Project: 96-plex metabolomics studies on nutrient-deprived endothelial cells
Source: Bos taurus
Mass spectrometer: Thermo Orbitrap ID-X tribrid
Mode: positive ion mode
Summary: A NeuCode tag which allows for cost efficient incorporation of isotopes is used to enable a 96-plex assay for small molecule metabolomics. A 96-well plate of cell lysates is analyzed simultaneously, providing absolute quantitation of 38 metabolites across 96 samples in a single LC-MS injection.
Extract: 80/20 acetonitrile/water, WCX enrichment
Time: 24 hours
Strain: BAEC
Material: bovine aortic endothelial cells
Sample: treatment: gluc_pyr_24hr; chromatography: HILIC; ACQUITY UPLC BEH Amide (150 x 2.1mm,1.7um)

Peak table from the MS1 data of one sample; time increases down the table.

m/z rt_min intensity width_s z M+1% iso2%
236.240 11.49 3.4e5 11 - - -
234.256 11.49 3.1e5 11 - - -
243.284 11.49 2.4e5 8 - - -
238.206 11.49 1.7e5 9 - - -
239.229 11.49 1.3e5 8 - - -
238.266 11.49 1.1e5 14 - - -
239.264 11.49 1.1e5 9 - - -
212.243 11.49 8.4e5 9 - - -
218.240 11.49 4.3e5 16 - - -
217.237 11.49 3.5e5 5 - - -
210.228 11.49 3.1e5 5 - - -
219.250 11.49 2.0e5 14 - - -
214.245 11.49 1.8e5 11 - - -
218.268 11.49 1.4e5 8 - - -
212.287 11.49 1.2e5 8 - - -
214.302 11.49 1.1e5 9 - - -
254.235 11.50 7.5e5 8 1 17 -
256.332 11.50 7.2e5 11 - - -
255.241 11.50 5.3e5 8 - - -
254.237 11.50 4.0e5 8 - - -
253.277 11.50 3.7e5 8 - - -
253.228 11.50 3.4e5 8 - - -
252.271 11.50 3.1e5 9 - - -
254.244 11.50 3.1e5 8 - - -
253.231 11.50 2.9e5 8 - - -
259.342 11.50 2.8e5 9 - - -
257.334 11.50 2.7e5 11 - - -
252.225 11.50 2.7e5 8 - - -
251.267 11.50 2.5e5 6 - - -
255.244 11.50 2.3e5 9 - - -
254.281 11.50 2.1e5 9 - - -
250.260 11.50 2.1e5 6 - - -
250.258 11.50 1.5e5 9 - - -
253.240 11.50 1.4e5 6 - - -
252.274 11.50 1.4e5 13 - - -
251.262 11.50 1.3e5 9 - - -
255.314 11.50 1.3e5 6 - - -
252.265 11.50 1.2e5 11 - - -
240.309 11.52 9.2e5 6 - - -
237.293 11.52 7.0e5 8 - - -
238.297 11.52 6.7e5 6 1 28 27
237.290 11.52 6.1e5 8 - - -
236.287 11.52 5.0e5 8 - - -
237.194 11.52 4.4e5 6 - - -
237.278 11.52 4.0e5 6 - - -
237.269 11.52 3.5e5 9 - - -
240.268 11.52 3.4e5 8 - - -
235.187 11.52 3.3e5 5 - - -
240.271 11.52 2.0e5 8 - - -
235.271 11.52 1.7e5 6 - - -
240.249 11.52 1.3e5 6 - - -
240.246 11.52 1.2e5 6 - - -
242.287 11.52 1.1e5 13 - - -
235.284 11.52 1.1e5 9 - - -
243.265 11.52 1.1e5 9 - - -
241.252 11.52 1.0e5 8 - - -
210.246 11.52 4.8e5 5 - - -
216.231 11.52 2.8e5 11 - - -
210.254 11.52 2.5e5 6 - - -
217.249 11.52 2.3e5 6 - - -
211.220 11.52 2.2e5 6 - - -
209.240 11.52 2.2e5 6 - - -
212.232 11.52 1.8e5 6 - - -
209.254 11.52 1.7e5 6 - - -
211.261 11.52 1.7e5 6 1 9 -
218.243 11.52 1.6e5 13 - - -
214.233 11.52 1.6e5 6 - - -
212.220 11.52 1.5e5 5 - - -
212.226 11.52 1.3e5 9 - - -
213.227 11.52 1.3e5 6 - - -
215.297 11.52 1.2e5 8 - - -
219.245 11.52 1.2e5 11 - - -
215.252 11.52 1.1e5 9 - - -
210.251 11.52 1.1e5 5 - - -
214.211 11.52 1.0e5 6 - - -
257.336 11.53 7.0e5 6 1 8 -
259.345 11.53 5.8e5 6 - - -
250.244 11.53 5.1e5 6 1 12 9
250.262 11.53 2.8e5 6 - - -
251.278 11.53 2.0e5 6 1 22 -
260.260 11.53 1.9e5 8 - - -
250.286 11.53 1.8e5 5 - - -
251.270 11.53 1.6e5 13 - - -
250.269 11.53 1.6e5 5 - - -
250.276 11.53 1.4e5 5 - - -
258.339 11.53 1.3e5 8 - - -
255.247 11.53 1.3e5 8 - - -
250.273 11.53 1.2e5 6 - - -
255.274 11.53 1.1e5 11 - - -
250.254 11.53 1.1e5 11 - - -
252.282 11.53 1.1e5 8 - - -
254.248 11.53 1.0e5 13 - - -
254.311 11.53 1.0e5 14 - - -
239.305 11.54 8.1e5 6 - - -
239.284 11.54 7.7e5 6 - - -
238.281 11.54 6.8e5 6 - - -
241.316 11.54 6.6e5 6 1 15 -
237.255 11.54 4.2e5 8 - - -
237.249 11.54 3.7e5 14 - - -
236.283 11.54 3.6e5 8 - - -
242.322 11.54 3.3e5 6 - - -
237.196 11.54 2.6e5 5 - - -
240.312 11.54 2.3e5 6 - - -
238.290 11.54 2.0e5 6 - - -
241.313 11.54 1.8e5 5 - - -
244.239 11.54 1.6e5 6 - - -
237.252 11.54 1.6e5 11 - - -
235.242 11.54 1.3e5 6 - - -
236.275 11.54 1.2e5 6 - - -
243.328 11.54 1.1e5 6 - - -
209.248 11.54 6.3e5 9 - - -
214.214 11.54 2.3e5 6 - - -
210.262 11.54 2.1e5 5 - - -
215.218 11.54 1.9e5 8 - - -
218.237 11.54 1.7e5 8 - - -
214.226 11.54 1.3e5 6 - - -
215.204 11.54 1.2e5 6 - - -
210.257 11.54 1.1e5 6 - - -
211.266 11.54 1.0e5 6 - - -
259.348 11.55 7.1e5 5 - - -
252.302 11.55 5.6e5 6 - - -
251.298 11.55 5.0e5 6 - - -
251.292 11.55 4.3e5 5 - - -
250.289 11.55 2.7e5 6 - - -
251.295 11.55 2.2e5 5 - - -
243.226 11.57 5.4e5 5 - - -
242.222 11.57 2.7e5 5 - - -
219.240 11.57 3.2e5 6 - - -
218.234 11.57 2.5e5 6 - - -
216.141 11.70 1.5e5 6 - - -
215.144 11.73 1.5e5 5 - - -
212.240 11.73 1.3e5 6 - - -
218.240 12.41 2.6e5 10 - - -
217.151 12.41 1.6e5 7 - - -
219.252 12.41 9.6e4 16 - - -
253.215 12.41 4.8e5 5 - - -
251.262 12.41 1.4e5 9 - - -
276.199 12.42 1.6e5 5 - - -
282.306 12.42 1.4e5 14 1 24 -
282.303 12.42 1.1e5 6 1 32 -
253.771 12.44 7.6e5 5 - - -
250.258 12.44 2.8e5 9 - - -
253.268 12.44 1.5e5 6 - - -
258.324 12.44 1.3e5 6 - - -
259.265 12.44 1.0e5 6 2 55 -
277.269 12.45 5.2e5 9 - - -
276.756 12.45 1.6e5 6 - - -
279.293 12.45 1.3e5 16 - - -
280.247 12.45 1.1e5 6 - - -
275.749 12.45 1.1e5 8 - - -
216.141 12.46 2.7e5 10 - - -
219.169 12.46 1.3e5 13 - - -
258.811 12.46 4.0e5 6 - - -
254.221 12.46 3.2e5 6 - - -
255.284 12.46 1.5e5 5 - - -
276.341 12.47 2.0e5 11 - - -
278.280 12.47 1.4e5 8 - - -
281.334 12.47 9.9e4 14 - - -
219.242 12.49 3.8e5 6 - - -
219.205 12.49 1.3e5 8 - - -
253.258 12.49 5.0e5 6 1 12 -
259.813 12.49 2.1e5 6 - - -
260.257 12.49 1.2e5 9 - - -
259.272 12.49 9.7e4 6 - - -
276.293 12.50 3.7e5 5 - - -
283.315 12.50 3.6e5 9 - - -
284.321 12.50 1.5e5 11 - - -
280.296 12.50 1.4e5 13 - - -
281.315 12.50 1.1e5 6 - - -
212.116 12.52 6.6e5 8 - - -
213.126 12.52 2.9e5 11 1 15 10
212.236 12.52 1.8e5 5 - - -
218.744 12.52 1.6e5 6 - - -
210.227 12.52 1.3e5 6 - - -
254.762 12.52 3.7e5 5 - - -
251.296 12.52 3.4e5 6 - - -
256.774 12.52 3.4e5 5 - - -
253.300 12.52 1.7e5 6 - - -
256.248 12.52 1.7e5 8 - - -
254.321 12.52 1.3e5 5 - - -
250.791 12.52 1.2e5 5 - - -
251.203 12.52 1.1e5 5 - - -
253.311 12.52 1.0e5 5 - - -
284.318 12.52 2.7e5 13 - - -
276.274 12.52 1.7e5 5 - - -
276.280 12.52 1.4e5 9 - - -
277.280 12.52 1.2e5 6 - - -
277.278 12.52 1.1e5 9 - - -
279.291 12.52 9.9e4 13 - - -
219.245 12.54 7.6e5 5 2 24 -
215.212 12.54 1.2e5 6 - - -
211.233 12.54 1.0e5 5 - - -
255.265 12.54 4.3e5 5 2 41 -
255.233 12.54 3.6e5 6 2 17 -
254.226 12.54 3.5e5 6 - - -
254.763 12.54 3.1e5 6 - - -
255.285 12.54 2.2e5 6 - - -
254.282 12.54 1.6e5 6 - - -
254.279 12.54 1.1e5 9 - - -
252.788 12.54 1.0e5 6 - - -
253.283 12.54 1.0e5 11 - - -
254.229 12.54 9.9e4 6 - - -
278.798 12.55 3.9e5 6 - - -
285.779 12.55 2.3e5 9 - - -
284.776 12.55 2.3e5 6 - - -
280.324 12.55 2.1e5 20 - - -
280.299 12.55 1.5e5 9 - - -
277.290 12.55 1.4e5 5 - - -
284.772 12.55 9.6e4 9 - - -
219.219 12.57 2.2e5 5 - - -
212.237 12.57 1.4e5 8 - - -
250.267 12.57 1.9e5 19 - - -
250.272 12.57 1.3e5 8 - - -
260.253 12.57 1.1e5 5 - - -
250.775 12.57 1.1e5 6 - - -
251.277 12.57 1.0e5 6 - - -
252.281 12.57 1.0e5 20 - - -
281.271 12.58 1.0e5 11 - - -
277.785 12.58 9.9e4 9 - - -
279.798 12.58 9.8e4 6 - - -
217.206 12.59 6.0e5 8 - - -
215.701 12.59 6.0e5 6 - - -
214.695 12.59 4.8e5 6 2 13 -
216.200 12.59 4.5e5 6 2 44 -
211.119 12.59 2.4e5 22 - - -
216.141 12.59 2.3e5 8 - - -
251.270 12.59 3.3e5 17 1 30 -
251.273 12.59 1.7e5 14 - - -
253.819 12.59 1.6e5 6 - - -
252.279 12.59 1.4e5 9 - - -
251.204 12.59 1.4e5 11 - - -
251.231 12.59 1.3e5 6 - - -
259.288 12.59 1.1e5 5 - - -
283.797 12.60 2.1e5 5 2 28 -
281.302 12.60 2.1e5 6 - - -
276.299 12.60 1.7e5 11 - - -
275.289 12.60 1.7e5 11 - - -
275.286 12.60 1.5e5 9 - - -
283.281 12.60 1.5e5 8 - - -
280.781 12.60 9.9e4 9 - - -
280.802 12.60 9.9e4 14 - - -
213.185 12.62 4.8e5 6 2 25 -
218.744 12.62 4.1e5 6 - - -
216.204 12.62 3.7e5 6 - - -
214.691 12.62 1.7e5 6 2 43 -
216.203 12.62 1.5e5 6 2 29 -
217.708 12.62 1.1e5 6 - - -
219.720 12.62 1.1e5 6 - - -
218.715 12.62 9.8e4 6 - - -
250.222 12.62 2.3e5 5 - - -
253.317 12.62 2.0e5 6 - - -
254.714 12.62 1.9e5 6 - - -
277.295 12.63 7.2e5 8 1 19 -
277.302 12.63 3.9e5 6 - - -
283.316 12.63 1.8e5 5 - - -
280.266 12.63 1.8e5 6 - - -
218.744 12.65 7.9e5 5 2 26 -
217.733 12.65 1.0e5 6 - - -
252.238 12.65 2.3e5 14 - - -
253.707 12.65 2.1e5 6 - - -
250.260 12.65 1.5e5 8 - - -
251.291 12.65 1.4e5 8 - - -
254.214 12.65 1.4e5 6 - - -
250.203 12.65 1.1e5 8 - - -
253.300 12.65 1.1e5 6 - - -
249.290 12.65 1.0e5 5 - - -
251.206 12.65 1.0e5 6 - - -
252.814 12.65 9.9e4 6 - - -
250.190 12.65 9.9e4 8 - - -
279.263 12.65 7.7e5 9 - - -
278.260 12.65 6.3e5 9 2 44 -
281.278 12.65 5.8e5 9 - - -
284.291 12.65 2.5e5 9 - - -
278.257 12.65 1.8e5 9 - - -
277.253 12.65 1.8e5 9 - - -
276.247 12.65 1.1e5 6 - - -
219.242 12.67 1.5e5 9 - - -
255.245 12.67 6.2e5 9 1 19 -
253.212 12.67 1.3e5 6 - - -
253.317 12.67 1.2e5 6 - - -
256.333 12.67 9.7e4 5 - - -
276.293 12.68 6.6e5 16 - - -
280.272 12.68 6.6e5 8 - - -
283.276 12.68 6.4e5 11 - - -
282.297 12.68 6.3e5 6 2 30 -
285.315 12.68 4.2e5 6 2 34 -
279.769 12.68 4.1e5 5 - - -
282.292 12.68 3.9e5 6 2 37 -
279.773 12.68 3.1e5 5 - - -
277.305 12.68 2.1e5 9 - - -
281.785 12.68 2.0e5 6 - - -
285.303 12.68 2.0e5 6 - - -
277.257 12.68 1.8e5 6 - - -
282.275 12.68 1.7e5 6 - - -
281.317 12.68 1.2e5 8 - - -
285.311 12.68 1.2e5 5 - - -
279.301 12.68 9.9e4 5 - - -
214.149 12.70 7.5e5 6 2 20 -
215.658 12.70 4.1e5 5 2 15 -
212.640 12.70 3.6e5 6 - - -
210.226 12.70 1.5e5 8 - - -
210.232 12.70 1.4e5 6 - - -
219.169 12.70 1.4e5 20 - - -
252.235 12.70 2.4e5 13 - - -
250.295 12.70 2.3e5 6 - - -
253.244 12.70 2.3e5 9 - - -
250.263 12.70 2.0e5 23 - - -
254.215 12.70 1.7e5 14 - - -
257.748 12.70 1.7e5 8 2 26 -
253.241 12.70 9.6e4 14 - - -
279.314 12.71 5.4e5 14 - - -
277.302 12.71 5.4e5 8 - - -
282.283 12.71 2.2e5 11 - - -
281.302 12.71 1.4e5 19 - - -
282.320 12.71 1.1e5 8 - - -
218.224 12.72 1.7e5 9 - - -
217.221 12.72 1.6e5 6 - - -
254.311 12.72 7.2e5 5 - - -
252.804 12.72 2.3e5 5 - - -
250.222 12.72 2.1e5 6 - - -
249.782 12.72 2.0e5 6 - - -
251.231 12.72 1.8e5 8 - - -
259.777 12.72 1.8e5 6 2 36 -
255.756 12.72 1.7e5 6 2 41 -
250.225 12.72 1.6e5 11 - - -
256.261 12.72 1.4e5 6 - - -
255.258 12.72 1.4e5 6 - - -
254.753 12.72 1.3e5 5 2 37 -
254.811 12.72 1.0e5 6 - - -
256.333 12.72 9.7e4 6 - - -
284.291 12.73 4.8e5 5 - - -
280.318 12.73 3.3e5 14 - - -
285.294 12.73 2.7e5 8 - - -
276.809 12.73 1.5e5 5 - - -
275.289 12.73 1.1e5 17 - - -
219.181 12.75 1.6e5 9 2 30 -
254.248 12.75 8.7e5 18 - - -
254.309 12.75 3.6e5 8 - - -
257.810 12.75 1.3e5 6 - - -
259.270 12.75 1.1e5 6 - - -
258.346 12.75 1.0e5 8 - - -
278.308 12.76 7.7e5 17 - - -
276.296 12.76 7.4e5 16 - - -
278.305 12.76 7.0e5 19 - - -
279.315 12.76 5.3e5 6 - - -
277.269 12.76 3.2e5 14 - - -
281.254 12.76 1.8e5 5 - - -
285.353 12.76 1.8e5 6 - - -
280.314 12.76 1.8e5 11 - - -
276.263 12.76 1.1e5 20 - - -
281.321 12.76 1.0e5 13 - - -
214.212 12.78 5.3e5 6 2 18 -
210.200 12.78 4.9e5 6 2 22 -
214.214 12.78 4.9e5 5 2 19 -
218.240 12.78 2.2e5 17 - - -
215.144 12.78 2.0e5 13 - - -
219.744 12.78 1.7e5 6 - - -
216.228 12.78 1.5e5 6 - - -
215.218 12.78 1.4e5 6 - - -
216.231 12.78 1.3e5 9 - - -
214.714 12.78 1.2e5 6 - - -
277.302 12.78 6.1e5 9 - - -
279.281 12.78 4.5e5 13 - - -
281.269 12.78 4.1e5 8 - - -
279.311 12.78 3.1e5 17 - - -
284.725 12.78 1.5e5 6 - - -
283.315 12.78 1.5e5 9 - - -
278.316 12.78 1.3e5 8 - - -
286.301 12.78 1.3e5 14 - - -
210.200 12.80 5.0e5 6 - - -
217.151 12.80 1.4e5 17 - - -
255.778 12.80 2.5e5 6 - - -
255.284 12.80 2.0e5 8 - - -
259.281 12.80 1.3e5 8 - - -
259.759 12.80 1.3e5 9 - - -
285.294 12.81 6.3e5 8 - - -
283.282 12.81 3.7e5 8 - - -
285.297 12.81 3.5e5 8 - - -
284.736 12.81 2.6e5 6 - - -
276.265 12.81 2.6e5 13 - - -
276.303 12.81 1.7e5 9 - - -
282.330 12.81 1.6e5 11 - - -
279.329 12.81 1.1e5 8 - - -
278.276 12.81 1.0e5 14 - - -
219.216 12.83 2.8e5 8 - - -
217.236 12.83 1.6e5 9 - - -
260.711 12.83 7.0e5 11 - - -
256.686 12.83 6.3e5 8 - - -
249.768 12.83 6.0e5 5 - - -
250.269 12.83 5.7e5 6 1 18 -
250.290 12.83 2.6e5 6 - - -
250.793 12.83 1.9e5 6 - - -
254.234 12.83 1.4e5 6 - - -
275.303 12.84 6.9e5 5 - - -
284.291 12.84 6.9e5 6 - - -
283.288 12.84 6.0e5 8 - - -
275.806 12.84 4.9e5 6 - - -
282.279 12.84 4.8e5 16 - - -
282.260 12.84 4.5e5 8 1 29 -
281.272 12.84 4.1e5 19 - - -
